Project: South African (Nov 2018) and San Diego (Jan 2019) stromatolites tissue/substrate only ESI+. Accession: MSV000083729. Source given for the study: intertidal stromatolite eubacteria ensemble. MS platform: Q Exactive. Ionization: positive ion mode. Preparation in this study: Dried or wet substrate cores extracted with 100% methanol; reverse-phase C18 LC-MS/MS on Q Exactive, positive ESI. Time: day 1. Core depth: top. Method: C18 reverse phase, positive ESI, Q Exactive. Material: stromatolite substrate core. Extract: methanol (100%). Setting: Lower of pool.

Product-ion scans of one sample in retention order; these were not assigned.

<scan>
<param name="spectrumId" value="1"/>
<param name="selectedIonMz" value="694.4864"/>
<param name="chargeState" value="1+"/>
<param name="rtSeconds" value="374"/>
<m_z>88.8678 140.0681 228.2786 309.1687 500.4958 544.5284 573.4113 577.4068 591.4191 607.4152 694.4868</m_z>
<intensity>5.1 39.0 5.3 5.2 4.5 4.9 100.0 16.1 25.8 14.6 40.5</intensity>
</scan>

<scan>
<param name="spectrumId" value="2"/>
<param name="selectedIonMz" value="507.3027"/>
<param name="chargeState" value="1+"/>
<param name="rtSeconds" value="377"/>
<m_z>97.0284 164.9893 194.9995 237.0100 507.3020</m_z>
<intensity>100.0 4.3 25.6 15.0 80.1</intensity>
</scan>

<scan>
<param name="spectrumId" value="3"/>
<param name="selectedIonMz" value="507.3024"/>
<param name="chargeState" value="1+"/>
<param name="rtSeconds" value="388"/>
<m_z>97.0284 104.9681 164.9890 194.9992 237.0098 507.3026</m_z>
<intensity>100.0 4.2 6.8 20.8 14.1 79.1</intensity>
</scan>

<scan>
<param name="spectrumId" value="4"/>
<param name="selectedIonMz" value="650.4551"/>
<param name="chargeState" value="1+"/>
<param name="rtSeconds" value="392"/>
<m_z>95.0855 335.1833 363.2516 434.4441 547.3939 563.3911 576.4240 591.3854 650.4592</m_z>
<intensity>4.2 7.0 5.2 4.4 8.3 100.0 10.2 4.9 30.4</intensity>
</scan>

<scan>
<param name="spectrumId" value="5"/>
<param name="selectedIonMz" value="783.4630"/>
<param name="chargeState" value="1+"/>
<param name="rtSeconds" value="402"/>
<m_z>111.9168 166.0409 184.0736 222.8063 453.9443 489.2471 535.2867 642.8841 783.4655</m_z>
<intensity>4.5 4.8 16.0 5.1 4.5 30.1 14.2 4.6 100.0</intensity>
</scan>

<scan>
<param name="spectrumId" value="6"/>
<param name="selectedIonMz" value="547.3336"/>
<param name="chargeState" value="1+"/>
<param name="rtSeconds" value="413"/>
<m_z>91.8666 111.0440 112.0474 194.9995 196.0030 251.0259 252.0298 269.0365 270.0400</m_z>
<intensity>4.6 100.0 20.5 32.7 6.7 22.4 8.7 85.7 31.7</intensity>
</scan>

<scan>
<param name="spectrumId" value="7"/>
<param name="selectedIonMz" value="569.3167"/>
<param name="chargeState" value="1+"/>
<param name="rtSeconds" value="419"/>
<m_z>91.8656 91.9917 95.0104 154.8220 158.9762 208.1857 216.9812 273.0087 289.0034 334.9711 569.3161</m_z>
<intensity>2.7 2.5 3.6 2.4 3.4 2.8 13.5 4.6 16.5 2.7 100.0</intensity>
</scan>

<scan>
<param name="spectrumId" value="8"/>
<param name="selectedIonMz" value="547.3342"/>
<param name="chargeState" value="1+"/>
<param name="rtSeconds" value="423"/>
<m_z>83.0492 111.0441 194.9996 251.0256 269.0365 547.3348</m_z>
<intensity>4.2 97.5 30.6 19.6 100.0 4.4</intensity>
</scan>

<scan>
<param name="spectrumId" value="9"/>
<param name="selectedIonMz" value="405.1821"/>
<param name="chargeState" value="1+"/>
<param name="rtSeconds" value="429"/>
<m_z>114.9884 321.2379 326.1714 343.1755 344.1799 405.1814</m_z>
<intensity>4.5 4.3 25.3 100.0 5.5 40.6</intensity>
</scan>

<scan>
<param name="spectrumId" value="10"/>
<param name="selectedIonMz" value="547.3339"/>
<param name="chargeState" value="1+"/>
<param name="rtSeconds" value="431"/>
<m_z>111.0440 194.9996 251.0259 269.0365 547.3367</m_z>
<intensity>100.0 24.6 25.3 95.9 4.2</intensity>
</scan>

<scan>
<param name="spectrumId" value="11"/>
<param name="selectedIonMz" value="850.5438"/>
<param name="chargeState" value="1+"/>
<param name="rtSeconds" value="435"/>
<m_z>80.0243 91.8648 113.0595 115.0070 132.8274 142.1225 193.9878 196.0468 255.1248 321.1685 349.1987 461.2497 492.0146 723.5118 763.4758 776.5089 818.7861 850.5427</m_z>
<intensity>4.4 4.2 6.0 4.3 5.2 6.5 4.3 4.7 4.5 9.6 27.4 12.9 4.8 6.1 100.0 9.6 5.6 18.8</intensity>
</scan>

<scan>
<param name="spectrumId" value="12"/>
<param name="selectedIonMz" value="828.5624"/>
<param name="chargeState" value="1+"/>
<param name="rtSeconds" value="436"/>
<m_z>144.1018 162.1116 184.0740 236.1490 502.3521 512.3215 520.3635 796.5367 804.1426 828.5607</m_z>
<intensity>19.7 5.4 5.0 100.0 14.2 11.8 28.9 55.9 4.3 69.4</intensity>
</scan>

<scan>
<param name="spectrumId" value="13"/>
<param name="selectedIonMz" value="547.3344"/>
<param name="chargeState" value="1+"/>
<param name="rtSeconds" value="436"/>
<m_z>111.0441 194.9997 251.0262 269.0364 547.3354</m_z>
<intensity>100.0 30.0 20.4 95.3 5.7</intensity>
</scan>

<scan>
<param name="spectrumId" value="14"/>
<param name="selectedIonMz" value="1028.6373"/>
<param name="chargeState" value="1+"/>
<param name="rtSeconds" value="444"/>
<m_z>244.2276 266.2844 284.2951 492.4772 510.4879 528.4988 686.5098 704.5279</m_z>
<intensity>9.9 25.0 26.6 4.8 100.0 66.0 4.1 4.6</intensity>
</scan>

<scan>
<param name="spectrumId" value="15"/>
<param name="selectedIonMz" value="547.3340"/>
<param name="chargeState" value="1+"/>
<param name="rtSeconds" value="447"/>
<m_z>83.0492 111.0440 194.9996 251.0259 269.0363</m_z>
<intensity>4.0 100.0 28.3 20.3 89.4</intensity>
</scan>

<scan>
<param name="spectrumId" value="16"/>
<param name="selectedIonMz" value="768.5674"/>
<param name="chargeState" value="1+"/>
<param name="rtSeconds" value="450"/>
<m_z>95.0856 144.1019 201.0723 219.0027 236.1495 456.3674 474.3788 512.3210 750.5496 768.5610</m_z>
<intensity>5.2 22.0 9.8 6.7 100.0 24.5 41.7 13.9 53.4 77.0</intensity>
</scan>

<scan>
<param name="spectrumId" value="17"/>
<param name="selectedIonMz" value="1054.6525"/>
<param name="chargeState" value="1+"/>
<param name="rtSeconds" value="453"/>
<m_z>95.0854 244.2280 292.2996 310.3104 518.4938 536.5034 554.5148</m_z>
<intensity>5.0 13.7 28.9 19.6 5.9 100.0 54.0</intensity>
</scan>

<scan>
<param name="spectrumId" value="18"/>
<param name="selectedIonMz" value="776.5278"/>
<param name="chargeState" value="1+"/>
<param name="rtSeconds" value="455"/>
<m_z>349.1986 461.2509 689.4598 702.4909 776.5275</m_z>
<intensity>23.3 11.5 100.0 7.8 19.5</intensity>
</scan>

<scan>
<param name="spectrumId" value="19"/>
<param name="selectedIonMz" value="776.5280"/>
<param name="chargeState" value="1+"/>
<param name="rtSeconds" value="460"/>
<m_z>349.1981 461.2484 689.4606 702.4897 761.7670 776.5237</m_z>
<intensity>27.3 9.6 100.0 9.1 4.7 18.7</intensity>
</scan>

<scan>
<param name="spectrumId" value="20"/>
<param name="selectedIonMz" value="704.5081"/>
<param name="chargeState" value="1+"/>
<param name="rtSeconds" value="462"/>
<m_z>142.1227 184.0734 223.1306 335.1824 350.0524 367.0777 417.2982 490.1936 497.6006 563.5035 601.4448 617.4380 617.5415 630.4680 645.4321 704.5081</m_z>
<intensity>4.9 5.0 4.6 11.0 4.4 4.1 6.8 4.0 4.1 5.7 11.1 100.0 7.0 6.6 4.2 35.5</intensity>
</scan>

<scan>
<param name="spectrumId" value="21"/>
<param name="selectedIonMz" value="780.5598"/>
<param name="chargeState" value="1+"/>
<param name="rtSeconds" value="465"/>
<m_z>95.0859 101.0332 144.1013 236.1492 311.2206 454.3520 456.2497 472.3622 494.3149 512.3207 591.0053 748.5368 757.8713 780.5620</m_z>
<intensity>6.4 5.2 25.9 100.0 7.6 22.9 7.2 53.2 8.8 19.7 6.0 61.2 6.4 76.7</intensity>
</scan>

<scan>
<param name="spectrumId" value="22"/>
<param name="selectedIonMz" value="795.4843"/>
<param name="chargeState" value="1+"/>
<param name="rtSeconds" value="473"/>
<m_z>321.1666 497.3070 602.7068 795.4856</m_z>
<intensity>66.7 10.5 8.0 100.0</intensity>
</scan>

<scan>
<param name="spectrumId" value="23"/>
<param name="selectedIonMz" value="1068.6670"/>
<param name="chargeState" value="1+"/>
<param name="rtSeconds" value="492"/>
<m_z>81.0700 95.0857 244.2269 306.3156 324.3261 532.5075 550.5187 568.5294</m_z>
<intensity>4.6 6.2 13.9 24.3 21.1 4.1 100.0 53.0</intensity>
</scan>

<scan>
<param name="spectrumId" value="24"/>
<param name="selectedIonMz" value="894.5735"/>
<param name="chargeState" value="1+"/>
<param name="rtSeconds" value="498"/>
<m_z>81.0700 244.2273 266.2844 284.2946 492.4748 510.4873 528.4993 539.2391 540.2446</m_z>
<intensity>4.9 12.5 33.8 32.9 8.5 100.0 41.8 18.5 30.2</intensity>
</scan>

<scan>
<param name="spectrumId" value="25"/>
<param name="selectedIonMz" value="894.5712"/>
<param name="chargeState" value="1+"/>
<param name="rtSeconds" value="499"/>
<m_z>81.0700 95.0854 244.2272 266.2845 284.2950 492.4765 510.4875 528.4988 539.2385 540.2440</m_z>
<intensity>4.8 5.1 12.7 24.3 27.5 9.3 100.0 37.5 19.4 34.8</intensity>
</scan>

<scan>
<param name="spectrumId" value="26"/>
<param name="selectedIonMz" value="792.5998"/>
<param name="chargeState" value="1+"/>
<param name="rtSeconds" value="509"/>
<m_z>214.1781 236.1490 347.2572 365.2690 428.3400 446.3458 689.5386 705.5297 748.6028 774.5805 792.6058</m_z>
<intensity>4.5 18.0 11.2 16.0 4.3 5.6 4.6 100.0 6.5 8.3 13.3</intensity>
</scan>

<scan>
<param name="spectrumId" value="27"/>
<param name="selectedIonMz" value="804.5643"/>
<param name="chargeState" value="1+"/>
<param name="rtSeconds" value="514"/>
<m_z>85.0285 91.8647 236.1498 349.1986 461.2519 717.4913 730.5182 786.5818 804.5610</m_z>
<intensity>4.1 4.6 21.0 28.0 15.0 100.0 7.4 19.2 15.9</intensity>
</scan>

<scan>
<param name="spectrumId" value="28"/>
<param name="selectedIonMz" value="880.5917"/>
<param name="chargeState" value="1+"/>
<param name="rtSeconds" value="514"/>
<m_z>173.8800 303.2575 349.1996 461.2507 793.5222 806.5533 880.5870</m_z>
<intensity>5.2 5.9 45.3 15.4 100.0 8.2 17.5</intensity>
</scan>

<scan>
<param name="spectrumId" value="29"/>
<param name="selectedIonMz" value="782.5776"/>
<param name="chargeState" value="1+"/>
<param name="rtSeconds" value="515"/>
<m_z>137.0598 144.1019 162.1123 236.1492 456.3694 474.3789 494.3176 512.3206 750.5504 782.5767</m_z>
<intensity>5.4 16.9 5.1 100.0 21.5 44.9 8.2 16.5 66.2 83.2</intensity>
</scan>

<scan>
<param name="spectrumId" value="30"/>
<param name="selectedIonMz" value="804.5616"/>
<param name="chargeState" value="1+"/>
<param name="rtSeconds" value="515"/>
<m_z>236.1488 349.1988 461.2509 717.4911 730.5219 786.5876 804.5605</m_z>
<intensity>8.1 28.6 13.5 100.0 10.1 10.6 18.4</intensity>
</scan>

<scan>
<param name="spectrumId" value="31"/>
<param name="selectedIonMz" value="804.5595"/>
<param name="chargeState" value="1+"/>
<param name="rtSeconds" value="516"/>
<m_z>349.1989 461.2510 717.4913 730.5218 804.5603</m_z>
<intensity>25.7 12.8 100.0 7.2 17.7</intensity>
</scan>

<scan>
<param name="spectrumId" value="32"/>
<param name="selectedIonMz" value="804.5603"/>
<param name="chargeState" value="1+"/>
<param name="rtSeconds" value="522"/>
<m_z>113.0597 236.1500 349.1990 461.2516 717.4908 730.5203 804.5604</m_z>
<intensity>4.6 4.0 28.6 12.2 100.0 6.9 19.6</intensity>
</scan>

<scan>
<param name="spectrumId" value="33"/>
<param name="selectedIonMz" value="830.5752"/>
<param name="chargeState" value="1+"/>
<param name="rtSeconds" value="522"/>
<m_z>86.0964 91.8678 113.0592 184.0730 189.0712 349.1989 461.2506 743.5065 756.5419 771.4910 830.5737</m_z>
<intensity>4.9 4.7 4.7 19.2 4.2 29.9 14.3 100.0 4.6 4.6 16.0</intensity>
</scan>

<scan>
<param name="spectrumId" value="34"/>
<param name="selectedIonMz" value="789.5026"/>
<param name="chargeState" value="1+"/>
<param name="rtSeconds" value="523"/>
<m_z>91.8645 91.8699 95.0854 97.0283 137.9029 184.0735 236.1483 243.0851 313.2727 338.7708 454.4271 497.3094 509.5937 523.6325 533.2713 789.5059</m_z>
<intensity>6.2 3.0 2.9 4.9 2.6 13.1 8.6 3.4 3.7 2.8 2.6 30.8 3.1 2.8 6.7 100.0</intensity>
</scan>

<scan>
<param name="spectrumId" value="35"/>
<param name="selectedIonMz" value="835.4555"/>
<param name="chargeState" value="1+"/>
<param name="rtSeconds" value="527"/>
<m_z>91.8673 139.8715 184.0731 298.8900 474.3069 489.2457 519.2925 767.4700</m_z>
<intensity>12.1 5.4 14.6 5.3 5.6 23.1 10.0 100.0</intensity>
</scan>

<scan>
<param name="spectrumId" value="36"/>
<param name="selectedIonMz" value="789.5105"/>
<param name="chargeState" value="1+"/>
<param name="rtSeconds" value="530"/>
<m_z>85.0806 141.0762 184.0736 186.2273 334.3509 387.1906 443.0929 497.3079 533.2717 789.5107</m_z>
<intensity>5.0 5.0 25.9 4.5 4.4 5.2 5.3 20.8 6.7 100.0</intensity>
</scan>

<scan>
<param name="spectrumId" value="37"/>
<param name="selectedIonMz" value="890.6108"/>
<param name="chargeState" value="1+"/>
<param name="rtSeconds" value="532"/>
<m_z>91.8677 99.9279 113.0602 138.9079 179.1709 187.9001 255.7259 371.2544 483.3099 769.5274 785.5314 787.3099 787.5469 803.5435 831.5306 890.6104</m_z>
<intensity>9.1 4.6 7.2 4.4 5.4 5.5 4.5 10.4 8.2 6.7 36.4 5.6 16.8 100.0 20.4 36.0</intensity>
</scan>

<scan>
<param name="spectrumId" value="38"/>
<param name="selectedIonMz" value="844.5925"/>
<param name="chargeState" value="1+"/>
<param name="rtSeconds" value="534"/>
<m_z>91.8659 184.0729 347.2187 387.2496 441.2617 459.2697 699.5139 723.3937 723.5176 727.5117 738.3621 741.5282 757.5264 762.2800 775.9540 844.5834</m_z>
<intensity>8.8 13.3 60.7 10.5 6.1 10.7 12.6 6.8 100.0 14.0 4.9 5.8 39.9 4.0 4.2 10.9</intensity>
</scan>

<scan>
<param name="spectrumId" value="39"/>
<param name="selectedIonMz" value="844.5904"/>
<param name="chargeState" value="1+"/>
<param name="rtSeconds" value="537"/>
<m_z>347.2195 387.2507 441.2604 459.2714 699.5159 723.5168 727.5114 741.5286 757.5231 844.5901</m_z>
<intensity>63.1 7.1 6.4 11.8 12.8 100.0 16.8 4.6 19.2 8.7</intensity>
</scan>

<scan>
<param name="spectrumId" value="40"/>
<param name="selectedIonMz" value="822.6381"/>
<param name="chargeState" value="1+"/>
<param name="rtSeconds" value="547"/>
<m_z>84.0810 95.0855 118.0864 144.1019 236.1491 252.1441 354.2957 456.3701 474.3817 498.3809 516.3884 522.3439 540.3560 566.4031 804.6225</m_z>
<intensity>4.9 4.2 10.8 13.4 47.5 36.8 4.1 8.8 23.5 7.5 7.9 8.4 15.5 8.5 100.0</intensity>
</scan>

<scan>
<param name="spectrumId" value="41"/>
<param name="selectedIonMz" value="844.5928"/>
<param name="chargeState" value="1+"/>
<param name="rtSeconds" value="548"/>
<m_z>95.0855 140.0682 184.0736 289.2167 290.2213 329.2092 339.2900 340.2927 347.2193 389.2679 441.2618 629.4990 647.5164 705.5079 723.5168 727.5129 741.5276 757.5511</m_z>
<intensity>6.6 19.3 10.2 12.9 8.8 22.9 10.3 6.1 11.9 5.4 5.1 6.9 16.7 8.0 100.0 26.7 34.8 44.8</intensity>
</scan>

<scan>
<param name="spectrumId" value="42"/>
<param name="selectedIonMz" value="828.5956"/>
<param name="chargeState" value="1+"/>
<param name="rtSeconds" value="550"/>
<m_z>113.0596 347.2195 459.2708 587.4279 741.5270 828.5954</m_z>
<intensity>4.6 39.1 4.8 7.5 100.0 13.5</intensity>
</scan>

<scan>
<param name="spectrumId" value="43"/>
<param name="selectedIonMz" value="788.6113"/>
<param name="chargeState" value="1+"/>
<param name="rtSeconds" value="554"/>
<m_z>86.0969 91.8673 95.0855 144.1015 165.1274 184.0730 236.1493 410.3493 482.3839 500.3969 506.3471 524.3577 580.0141 626.3893 701.5752 788.6178</m_z>
<intensity>5.1 10.3 4.3 16.6 3.9 36.5 92.6 4.8 14.1 20.4 11.5 29.6 4.3 4.1 16.7 100.0</intensity>
</scan>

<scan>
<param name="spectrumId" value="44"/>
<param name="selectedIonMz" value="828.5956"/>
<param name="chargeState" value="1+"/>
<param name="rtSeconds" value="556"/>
<m_z>184.0736 347.2196 459.2723 587.4270 741.5276 769.5201 828.5952</m_z>
<intensity>7.2 28.2 8.1 6.7 100.0 5.6 19.6</intensity>
</scan>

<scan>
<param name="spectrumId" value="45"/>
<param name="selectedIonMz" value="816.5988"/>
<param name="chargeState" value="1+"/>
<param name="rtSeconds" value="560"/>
<m_z>91.8641 91.8694 113.0594 184.0731 363.2508 483.3066 501.3181 695.5235 711.5151 713.5331 729.5279 757.5222 816.5962</m_z>
<intensity>4.7 4.7 4.0 7.9 4.1 6.8 5.9 6.1 37.2 13.7 100.0 16.9 54.0</intensity>
</scan>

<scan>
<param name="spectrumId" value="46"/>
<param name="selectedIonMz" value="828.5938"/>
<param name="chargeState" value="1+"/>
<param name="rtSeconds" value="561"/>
<m_z>113.0596 184.0734 329.2089 347.2198 459.2713 723.5159 725.5291 741.5270 769.5145 828.5963</m_z>
<intensity>4.4 31.2 10.0 11.6 5.6 5.9 6.9 100.0 4.2 27.0</intensity>
</scan>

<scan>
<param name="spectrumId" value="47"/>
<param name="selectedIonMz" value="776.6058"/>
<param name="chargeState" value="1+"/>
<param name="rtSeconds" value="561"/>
<m_z>84.0806 144.1018 162.1127 179.1427 236.1492 331.2632 428.3371 446.3474 548.3941 566.4063 689.4609 776.6033</m_z>
<intensity>3.5 14.4 4.6 3.3 77.2 15.7 18.4 36.9 7.1 9.7 3.7 100.0</intensity>
</scan>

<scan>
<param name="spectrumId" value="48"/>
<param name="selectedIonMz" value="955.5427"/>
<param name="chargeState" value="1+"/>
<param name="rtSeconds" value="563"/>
<m_z>513.1767 523.1573 551.1893 555.1876 572.1910 573.1973 595.1848 609.2029 627.2086 645.2189 677.2448</m_z>
<intensity>60.9 45.4 6.4 100.0 42.0 6.8 4.1 5.3 75.4 39.5 7.5</intensity>
</scan>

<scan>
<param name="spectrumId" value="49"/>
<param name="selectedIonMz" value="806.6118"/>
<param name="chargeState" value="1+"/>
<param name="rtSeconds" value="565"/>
<m_z>144.1019 236.1493 289.2160 482.3838 500.3941 506.3481 524.3583 788.6033</m_z>
<intensity>16.0 94.7 6.1 15.9 24.3 9.7 27.2 100.0</intensity>
</scan>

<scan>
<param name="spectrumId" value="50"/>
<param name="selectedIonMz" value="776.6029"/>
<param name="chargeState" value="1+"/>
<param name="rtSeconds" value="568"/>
<m_z>84.0808 144.1018 162.1124 179.1429 236.1491 331.2628 428.3367 446.3470 548.3941 566.4050 776.6025</m_z>
<intensity>3.8 12.9 3.7 3.1 67.3 12.8 16.4 36.1 6.0 9.9 100.0</intensity>
</scan>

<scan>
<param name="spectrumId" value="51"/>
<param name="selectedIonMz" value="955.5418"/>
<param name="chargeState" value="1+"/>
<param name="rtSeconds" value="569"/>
<m_z>91.8641 91.8691 164.9563 255.9565 297.7704 513.1766 523.1533 550.1796 551.1893 555.1874 572.1906 573.2004 609.1976 627.2100 645.2202 677.2438 789.7347 888.2679</m_z>
<intensity>5.8 11.6 5.9 6.5 5.8 95.8 31.4 9.3 14.5 100.0 82.1 9.6 22.9 88.7 73.1 30.9 7.8 6.7</intensity>
</scan>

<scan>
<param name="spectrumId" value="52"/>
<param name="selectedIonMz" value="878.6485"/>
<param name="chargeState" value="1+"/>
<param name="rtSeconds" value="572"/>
<m_z>84.0807 144.1018 179.1431 236.1489 331.2636 530.3837 548.3941 566.4025 878.6506</m_z>
<intensity>6.8 13.6 6.6 100.0 22.3 12.0 34.5 23.8 75.6</intensity>
</scan>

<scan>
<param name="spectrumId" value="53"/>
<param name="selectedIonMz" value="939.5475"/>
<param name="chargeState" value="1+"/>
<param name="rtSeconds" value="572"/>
<m_z>497.1817 556.1952 569.2049 629.2243</m_z>
<intensity>14.7 100.0 6.2 70.4</intensity>
</scan>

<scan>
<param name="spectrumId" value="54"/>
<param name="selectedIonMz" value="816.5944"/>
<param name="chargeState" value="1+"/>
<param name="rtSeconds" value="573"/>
<m_z>91.8655 113.0593 184.0733 371.2557 483.3086 531.7708 611.1401 680.4514 711.5143 713.5393 729.5265 757.5193 816.5931</m_z>
<intensity>7.9 6.1 17.2 5.5 8.9 4.8 4.9 4.7 19.1 4.8 100.0 11.6 45.1</intensity>
</scan>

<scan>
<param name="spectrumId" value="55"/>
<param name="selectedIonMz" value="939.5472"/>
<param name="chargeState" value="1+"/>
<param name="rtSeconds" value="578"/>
<m_z>497.1821 556.1951 569.2028 629.2244</m_z>
<intensity>13.7 100.0 8.2 69.0</intensity>
</scan>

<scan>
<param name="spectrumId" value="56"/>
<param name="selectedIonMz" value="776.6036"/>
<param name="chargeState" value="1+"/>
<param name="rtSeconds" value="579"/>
<m_z>91.8679 144.1016 184.0732 236.1491 331.2628 371.2912 384.3285 428.3365 446.3468 474.3804 548.3936 566.4066 593.1979 625.8499 776.6030</m_z>
<intensity>6.4 15.5 7.5 81.4 10.6 4.0 4.1 15.2 27.0 4.1 5.2 6.9 3.5 3.5 100.0</intensity>
</scan>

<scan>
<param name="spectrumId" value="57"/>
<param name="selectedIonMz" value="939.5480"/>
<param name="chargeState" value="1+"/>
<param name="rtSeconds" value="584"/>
<m_z>497.1813 556.1949 569.2002 629.2239 661.2531</m_z>
<intensity>16.3 100.0 4.7 72.1 4.3</intensity>
</scan>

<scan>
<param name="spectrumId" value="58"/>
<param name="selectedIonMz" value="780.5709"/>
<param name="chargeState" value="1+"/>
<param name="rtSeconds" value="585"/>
<m_z>79.0548 144.1015 162.1129 184.0729 236.1489 478.3530 496.3643 502.3514 520.3643 590.5111 780.5695</m_z>
<intensity>3.9 13.8 3.3 7.0 74.3 6.8 10.5 7.9 17.2 9.1 100.0</intensity>
</scan>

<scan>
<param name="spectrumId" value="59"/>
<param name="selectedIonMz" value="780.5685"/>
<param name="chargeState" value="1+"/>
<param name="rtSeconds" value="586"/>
<m_z>91.8647 91.8697 104.1067 144.1019 162.1117 184.0730 236.1489 392.2077 471.9639 478.3509 496.3629 502.3512 520.3655 590.5118 632.5291 663.9812 780.5620</m_z>
<intensity>2.5 1.2 1.2 3.9 1.4 4.1 24.7 1.4 1.2 2.4 3.4 2.7 7.0 23.4 1.3 1.4 100.0</intensity>
</scan>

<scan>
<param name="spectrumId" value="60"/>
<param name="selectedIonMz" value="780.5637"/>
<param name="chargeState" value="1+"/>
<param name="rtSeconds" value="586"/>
<m_z>91.8673 144.1017 184.0735 236.1492 328.1455 478.3496 496.3617 502.3497 520.3620 530.3828 590.5106 632.5217 780.5616</m_z>
<intensity>2.0 4.4 3.1 25.8 1.3 2.1 4.2 4.3 7.2 1.3 28.4 2.3 100.0</intensity>
</scan>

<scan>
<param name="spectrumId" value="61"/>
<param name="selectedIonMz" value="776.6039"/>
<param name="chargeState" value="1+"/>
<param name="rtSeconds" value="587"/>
<m_z>91.8638 91.8691 113.0600 144.1019 184.0736 236.1489 331.2629 389.8472 428.3372 446.3477 456.3716 474.3792 566.4050 776.6035</m_z>
<intensity>7.3 8.8 3.9 10.0 9.7 60.4 16.4 4.6 15.3 33.4 4.7 10.7 8.2 100.0</intensity>
</scan>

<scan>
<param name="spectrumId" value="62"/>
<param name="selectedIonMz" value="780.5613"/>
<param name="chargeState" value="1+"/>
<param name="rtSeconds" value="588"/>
<m_z>81.0702 91.8688 144.1024 184.0732 236.1491 478.3543 496.3612 520.3611 590.5114 780.5604</m_z>
<intensity>1.4 1.5 4.7 2.4 17.4 1.7 2.6 3.9 33.8 100.0</intensity>
</scan>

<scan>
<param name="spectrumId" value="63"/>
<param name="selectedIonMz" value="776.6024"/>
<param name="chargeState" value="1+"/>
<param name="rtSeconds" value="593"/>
<m_z>144.1019 182.7887 184.0744 236.1493 331.2622 428.3354 430.5092 446.3477 566.4058 727.3978 776.6027</m_z>
<intensity>12.1 6.4 5.5 80.4 15.9 20.7 6.7 39.4 11.7 6.8 100.0</intensity>
</scan>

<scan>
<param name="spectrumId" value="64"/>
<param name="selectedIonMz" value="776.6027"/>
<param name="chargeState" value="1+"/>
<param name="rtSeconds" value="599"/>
<m_z>85.0323 91.8656 130.1053 144.1019 170.8369 184.0723 236.1492 245.3026 288.7625 311.3418 331.2642 386.3687 414.0879 428.3373 446.3462 566.4005 776.6016</m_z>
<intensity>5.0 11.8 5.4 9.5 5.7 6.7 67.6 5.7 6.2 6.4 14.2 6.4 6.5 21.7 35.7 8.3 100.0</intensity>
</scan>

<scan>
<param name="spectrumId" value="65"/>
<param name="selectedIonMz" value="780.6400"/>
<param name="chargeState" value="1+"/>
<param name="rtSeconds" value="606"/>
<m_z>95.0846 144.1017 234.2167 236.1491 379.3279 480.3683 482.3840 498.3765 500.3941 538.3932 542.6304 762.6231 780.6444</m_z>
<intensity>5.7 9.7 4.7 99.7 5.5 14.4 11.6 34.5 15.4 4.8 4.8 100.0 13.8</intensity>
</scan>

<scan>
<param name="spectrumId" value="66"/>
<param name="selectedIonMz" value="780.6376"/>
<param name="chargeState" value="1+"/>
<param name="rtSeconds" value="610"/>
<m_z>144.1016 236.1492 480.3668 482.3824 498.3781 500.3957 762.6240</m_z>
<intensity>13.0 72.4 11.2 13.0 24.1 19.8 100.0</intensity>
</scan>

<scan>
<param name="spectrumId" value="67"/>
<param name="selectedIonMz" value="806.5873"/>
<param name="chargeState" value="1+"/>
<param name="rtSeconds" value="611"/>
<m_z>85.0282 91.8649 144.1020 184.0729 236.1493 498.3139 502.3540 504.3665 520.3596 522.3799 677.5917 714.9761 755.5546 806.5815</m_z>
<intensity>4.7 8.9 21.3 14.3 100.0 6.5 10.4 11.9 17.2 27.0 5.4 5.6 5.2 79.4</intensity>
</scan>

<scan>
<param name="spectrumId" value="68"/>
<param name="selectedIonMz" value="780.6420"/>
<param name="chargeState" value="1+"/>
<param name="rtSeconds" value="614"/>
<m_z>144.1020 162.1117 236.1491 431.3323 480.3685 482.3831 498.3805 500.3938 502.7140 762.6229 780.6499</m_z>
<intensity>13.6 4.2 84.2 4.8 10.0 12.1 27.1 27.8 4.6 100.0 7.9</intensity>
</scan>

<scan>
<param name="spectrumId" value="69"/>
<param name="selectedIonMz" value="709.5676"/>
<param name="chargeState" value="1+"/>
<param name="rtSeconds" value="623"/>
<m_z>91.8680 140.8281 144.1019 236.1489 237.1521 238.1535 239.1590 430.3448 431.3457 447.3488 448.3542 449.3551 480.3547 481.3608 498.3682 499.3728 564.3340 709.5693</m_z>
<intensity>5.1 3.9 9.7 31.1 25.1 19.2 3.8 6.6 4.5 9.6 14.6 9.2 5.2 5.8 3.8 7.3 4.4 100.0</intensity>
</scan>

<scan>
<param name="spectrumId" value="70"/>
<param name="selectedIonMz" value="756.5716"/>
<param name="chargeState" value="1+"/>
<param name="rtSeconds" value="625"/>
<m_z>236.1500 252.0634 261.2203 299.2579 313.2741 321.2436 335.2592 446.3476 655.5628 756.5745</m_z>
<intensity>18.4 5.4 6.0 13.9 11.5 13.4 8.4 12.3 7.0 100.0</intensity>
</scan>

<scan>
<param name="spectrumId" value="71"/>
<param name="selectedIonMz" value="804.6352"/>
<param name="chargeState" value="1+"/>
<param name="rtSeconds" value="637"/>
<m_z>77.8795 144.1018 184.0737 191.1988 236.1494 240.9337 244.1081 331.2629 456.3659 474.3781 535.8344 548.3937 566.4067 701.5870 717.4996 778.2207 785.6859 804.6348</m_z>
<intensity>4.5 17.2 5.5 5.3 100.0 5.3 5.1 14.7 16.8 34.4 5.3 6.0 11.4 7.7 5.8 5.8 6.6 95.3</intensity>
</scan>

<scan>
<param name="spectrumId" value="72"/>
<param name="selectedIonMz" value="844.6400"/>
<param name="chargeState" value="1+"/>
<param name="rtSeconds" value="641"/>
<m_z>78.0289 93.1287 483.3026 538.4091 723.5543 739.5467 741.5668 757.5582 776.5391 785.5541 844.6286</m_z>
<intensity>5.6 6.7 7.7 7.2 10.7 21.8 12.8 100.0 44.7 18.3 40.8</intensity>
</scan>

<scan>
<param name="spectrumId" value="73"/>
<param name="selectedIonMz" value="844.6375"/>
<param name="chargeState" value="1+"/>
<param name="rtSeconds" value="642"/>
<m_z>115.1256 189.8073 257.0928 286.8911 356.6613 483.3062 498.3133 508.5237 643.7336 739.5484 741.5719 757.5596 775.5828 776.5341 785.5529</m_z>
<intensity>5.4 6.2 5.8 5.9 6.6 8.1 8.7 6.0 6.4 31.0 8.1 100.0 6.2 51.8 20.4</intensity>
</scan>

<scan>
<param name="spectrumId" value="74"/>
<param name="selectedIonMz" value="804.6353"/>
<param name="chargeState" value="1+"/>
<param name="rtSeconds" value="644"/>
<m_z>84.0810 144.1018 162.1126 179.1436 236.1492 331.2626 456.3684 474.3786 548.3962 566.4055 804.6360</m_z>
<intensity>3.1 12.7 4.7 2.8 70.1 12.0 18.9 33.0 5.3 7.8 100.0</intensity>
</scan>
